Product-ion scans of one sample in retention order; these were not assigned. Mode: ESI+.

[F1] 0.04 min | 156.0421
peaks = [(55.9351, 3), (56.0145, 2), (72.9378, 39), (73.9382, 2), (74.0972, 17), (90.9482, 17), (108.9586, 2), (111.9573, 2), (113.9641, 52), (114.9671, 5), (115.9644, 5), (118.8731, 2), (128.9512, 3), (130.0629, 12), (131.9744, 34), (135.1611, 2), (156.0422, 100)]

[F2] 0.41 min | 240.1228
peaks = [(55.0551, 13), (70.0658, 19), (72.0815, 9), (83.0497, 8), (84.0814, 40), (86.0606, 10), (101.0601, 28), (111.0444, 12), (112.0760, 18), (121.0648, 10), (126.0915, 28), (130.0863, 17), (136.0757, 26), (139.0864, 9), (140.0342, 100), (140.0704, 17), (165.0546, 10), (167.0703, 40), (182.0808, 11), (204.1017, 17), (222.1118, 15), (240.1205, 68)]

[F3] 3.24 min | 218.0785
peaks = [(70.0658, 22), (72.0815, 8), (86.0969, 13), (107.0504, 9), (120.0814, 9), (131.0860, 8), (144.0808, 7), (151.0499, 8), (172.0758, 13), (187.0516, 18), (218.0788, 100)]

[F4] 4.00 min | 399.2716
peaks = [(50.9970, 2), (56.9630, 3), (60.0348, 3), (70.0658, 7), (72.0815, 7), (86.0970, 4), (133.1005, 4), (147.1157, 3), (206.8069, 3), (220.1314, 3), (351.9329, 4), (399.2724, 100)]

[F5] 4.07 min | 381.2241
peaks = [(66.0664, 6), (70.0657, 9), (84.0814, 18), (89.9397, 8), (211.9030, 8), (318.1472, 16), (381.2232, 100)]

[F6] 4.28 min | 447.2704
peaks = [(70.0657, 5), (81.0702, 5), (84.0809, 5), (110.0273, 11), (116.0546, 5), (159.1167, 6), (193.8779, 5), (270.8607, 5), (344.2505, 5), (447.2709, 100)]

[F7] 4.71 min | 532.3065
peaks = [(111.9422, 5), (185.9287, 5), (532.3044, 100)]

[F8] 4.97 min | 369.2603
peaks = [(64.9701, 5), (72.0814, 34), (79.1089, 5), (147.1448, 5), (220.1457, 6), (334.3094, 34), (351.3374, 28), (369.2611, 100)]

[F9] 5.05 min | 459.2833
peaks = [(85.8689, 7), (95.0858, 13), (109.1018, 9), (121.1005, 7), (135.1169, 9), (161.1328, 12), (169.0941, 9), (219.1437, 8), (223.0828, 8), (459.2802, 100)]

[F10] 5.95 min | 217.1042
peaks = [(72.9202, 6), (76.9472, 6), (213.0011, 7), (217.1044, 100)]

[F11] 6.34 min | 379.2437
peaks = [(69.9128, 5), (228.9372, 7), (307.0924, 6), (379.2457, 100)]

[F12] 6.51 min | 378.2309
peaks = [(319.1943, 37), (319.2311, 2), (320.1983, 4), (337.2048, 100), (338.2082, 11), (355.2155, 88), (356.2197, 8), (378.2310, 4)]

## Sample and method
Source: Rattus norvegicus
Acquired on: Q Exactive
Preparation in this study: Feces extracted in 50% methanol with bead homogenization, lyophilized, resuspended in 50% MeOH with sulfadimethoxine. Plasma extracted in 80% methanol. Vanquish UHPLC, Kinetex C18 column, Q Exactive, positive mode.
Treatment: prebiotic diet (GOS and polydextrose)
Latitude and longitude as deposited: 42.06 N, 87.67 W
Strain: Sprague Dawley
Method: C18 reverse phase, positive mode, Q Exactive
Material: feces
Time: time point 1
Extract: methanol-water methanol-water (1:1)
Title: ONR Primary - Stool and Plasma
